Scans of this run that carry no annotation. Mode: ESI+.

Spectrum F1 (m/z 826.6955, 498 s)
(816.690,0.05) (815.698,1.00) (809.627,0.22) (778.607,0.25) (654.615,0.14) (575.504,0.11) (553.387,0.07) (529.393,0.06) (184.073,0.26)

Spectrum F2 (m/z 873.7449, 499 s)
(873.745,0.21) (815.700,1.00) (184.073,0.13)

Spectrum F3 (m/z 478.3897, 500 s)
(478.396,0.51) (427.831,0.11) (427.336,0.04) (373.223,0.06) (88.114,1.00)

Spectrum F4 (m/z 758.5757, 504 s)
(758.569,1.00) (723.535,0.01) (698.550,0.02) (371.356,0.01) (370.355,0.01) (369.352,0.22) (319.229,0.01) (184.074,0.15)

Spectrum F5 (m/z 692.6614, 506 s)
(692.654,0.68) (675.543,0.30) (675.509,0.05) (674.635,0.06) (674.550,0.05) (628.599,0.06) (454.426,0.04) (370.356,0.04) (369.352,1.00) (307.190,0.22) (289.182,0.06) (147.118,0.04)

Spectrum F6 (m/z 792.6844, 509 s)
(792.679,1.00) (775.638,0.03) (603.528,0.06) (577.524,0.02) (519.401,0.06) (493.388,0.24) (88.113,0.15)

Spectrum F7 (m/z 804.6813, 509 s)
(804.675,1.00) (787.640,0.19) (774.620,0.02) (769.638,0.02) (577.519,0.06) (531.404,0.10) (505.392,0.09) (393.203,0.02) (376.185,0.02) (375.185,0.03) (369.353,0.03) (357.170,0.02) (102.128,0.04) (100.113,0.02)

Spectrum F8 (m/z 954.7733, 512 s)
(954.768,1.00) (937.733,0.03) (919.730,0.29) (901.722,0.42) (821.673,0.02) (663.490,0.06) (639.502,0.03) (637.479,0.05) (615.499,0.03) (603.533,0.05) (601.513,0.03) (577.516,0.45) (576.511,0.02) (575.503,0.04)

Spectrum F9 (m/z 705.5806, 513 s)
(705.572,1.00) (688.572,0.10) (687.562,0.04) (370.354,0.16) (369.351,0.61) (337.236,0.08) (319.226,0.07) (301.215,0.04)

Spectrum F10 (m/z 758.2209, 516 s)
(758.220,1.00) (503.105,0.14) (429.089,0.10) (415.036,0.05) (359.027,0.02) (355.070,0.05) (341.017,0.06) (326.966,0.01) (299.062,0.03) (295.106,0.01) (281.051,0.13) (221.084,0.03) (184.073,0.02) (147.065,0.01)

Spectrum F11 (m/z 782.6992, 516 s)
(780.145,0.08) (747.616,0.05) (747.579,0.08) (687.558,0.10) (567.467,0.05) (397.383,0.18) (385.343,0.08) (370.356,0.07) (369.352,0.91) (367.333,0.09) (184.072,0.41) (161.135,0.06) (102.128,1.00) (88.113,0.18)

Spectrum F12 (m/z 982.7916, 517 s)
(947.764,0.59) (947.718,0.72) (929.758,1.00) (895.696,0.08) (837.702,0.08) (665.510,0.20) (647.503,0.38) (645.481,0.09) (621.494,0.21) (619.475,0.11) (605.544,0.13) (604.539,0.24) (603.533,0.35) (577.517,0.12)

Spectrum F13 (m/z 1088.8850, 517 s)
(1028.745,0.06) (698.607,0.97) (663.570,0.24) (369.351,1.00) (295.226,0.13)

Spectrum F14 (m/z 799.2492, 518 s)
(799.245,1.00) (781.576,0.06) (703.560,0.03) (702.541,0.03) (392.285,0.19) (391.285,0.29) (369.350,0.02) (280.163,0.02) (279.160,0.03) (184.073,0.03) (167.031,0.04) (149.024,0.09) (119.027,0.02) (59.064,0.10)

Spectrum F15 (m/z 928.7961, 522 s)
(911.728,0.40) (893.719,0.83) (875.708,0.27) (743.580,0.09) (741.602,0.08) (637.482,0.31) (631.490,0.85) (629.476,1.00) (613.480,0.11) (611.463,0.15) (601.518,0.64) (577.517,0.47) (575.500,0.75) (293.211,0.16)

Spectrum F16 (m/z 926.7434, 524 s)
(926.737,1.00) (923.757,0.02) (909.719,0.12) (907.697,0.03) (891.703,0.14) (653.475,0.07) (635.466,0.02) (629.472,0.04) (627.464,0.04) (605.479,0.05) (601.511,0.02) (577.524,0.02) (575.503,0.13) (549.482,0.02)

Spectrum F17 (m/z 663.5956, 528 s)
(645.632,0.71) (645.556,0.64) (563.484,0.08) (551.325,0.07) (549.472,0.17) (381.349,0.07) (369.351,1.00) (367.334,0.10) (295.227,0.07) (277.217,0.08) (263.256,0.08) (262.252,0.13) (247.242,0.07) (161.132,0.06)

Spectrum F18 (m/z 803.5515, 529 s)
(803.551,1.00) (786.627,0.03) (785.591,0.03) (413.269,0.23) (393.195,0.08) (375.185,0.30) (370.347,0.04) (369.347,0.05) (357.185,0.03) (195.035,0.03) (185.072,0.02) (184.072,0.07) (125.107,0.05) (88.110,0.02)

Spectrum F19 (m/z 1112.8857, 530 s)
(1112.870,0.29) (722.606,0.70) (705.578,0.06) (687.574,0.11) (669.555,0.04) (370.356,0.06) (369.353,1.00) (319.228,0.05)

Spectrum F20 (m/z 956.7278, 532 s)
(939.756,0.14) (921.751,1.00) (903.740,0.56) (665.508,0.27) (641.518,0.10) (639.493,0.34) (603.530,0.34) (601.516,0.11) (579.532,0.15) (578.520,0.13) (577.519,0.31) (575.503,0.14) (369.350,0.25) (367.334,0.12)

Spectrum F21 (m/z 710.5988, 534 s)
(693.579,0.25) (383.368,1.00) (369.351,0.41) (341.209,0.07) (323.199,0.05) (311.222,0.12) (293.210,0.13) (264.269,0.06) (59.063,0.06)

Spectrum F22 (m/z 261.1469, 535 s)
(201.029,0.22) (177.003,0.04) (160.027,0.06) (160.002,0.22) (159.033,0.40) (158.998,0.43) (141.044,0.06) (141.000,0.19) (140.000,0.22) (116.987,0.10) (99.978,0.33) (98.977,1.00)

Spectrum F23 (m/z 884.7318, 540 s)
(884.725,0.68) (867.706,1.00) (849.696,0.06) (613.481,0.18) (611.465,0.23) (589.481,0.13) (587.463,0.14) (575.506,0.13) (573.488,0.21) (277.216,0.09)

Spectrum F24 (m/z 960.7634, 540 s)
(960.758,1.00) (943.751,0.03) (925.725,0.44) (645.490,0.02) (625.519,0.06) (623.506,0.08) (621.486,0.06) (599.502,0.15) (369.354,0.02) (339.288,0.02)

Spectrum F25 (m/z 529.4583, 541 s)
(529.460,1.00) (487.446,0.15) (395.171,0.05) (369.347,0.07) (259.173,0.04) (235.173,0.15) (219.173,0.06) (217.159,0.04) (203.102,0.04) (201.125,0.03) (161.097,0.07) (133.063,0.04) (119.090,0.02)

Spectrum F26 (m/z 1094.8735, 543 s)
(1094.865,0.44) (704.598,0.41) (669.555,0.41) (391.287,0.06) (369.351,1.00) (367.336,0.08) (301.215,0.07)

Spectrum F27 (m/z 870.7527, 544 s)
(870.748,0.52) (853.726,1.00) (835.716,0.05) (597.487,0.16) (575.501,0.11) (573.484,0.06)

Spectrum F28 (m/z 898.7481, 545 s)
(881.734,1.00) (880.738,0.08) (863.712,0.83) (811.598,0.14) (621.485,0.09) (613.483,0.19) (601.491,0.11) (587.499,0.13) (575.492,0.07) (563.505,0.22) (561.489,0.28) (537.487,0.06) (369.348,0.06) (184.073,0.13)

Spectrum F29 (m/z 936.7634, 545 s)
(936.757,1.00) (919.734,0.06) (901.728,0.80) (645.485,0.06) (621.485,0.09) (619.472,0.04) (601.517,0.13) (599.502,0.13) (575.503,0.81) (309.221,0.04)

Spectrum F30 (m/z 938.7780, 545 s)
(938.773,0.81) (903.741,1.00) (647.503,0.06) (623.500,0.05) (621.487,0.05) (601.518,0.14) (599.503,0.06) (577.509,0.13) (576.506,0.14) (575.503,0.12)

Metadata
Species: Rattus norvegicus
Method: reversed phase LC-QTOF
Time: 52 weeks of diet
Treatment: caloric restriction 40%
Material: plasma
Feeding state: Fast
Genotype: low capacity runner
Project: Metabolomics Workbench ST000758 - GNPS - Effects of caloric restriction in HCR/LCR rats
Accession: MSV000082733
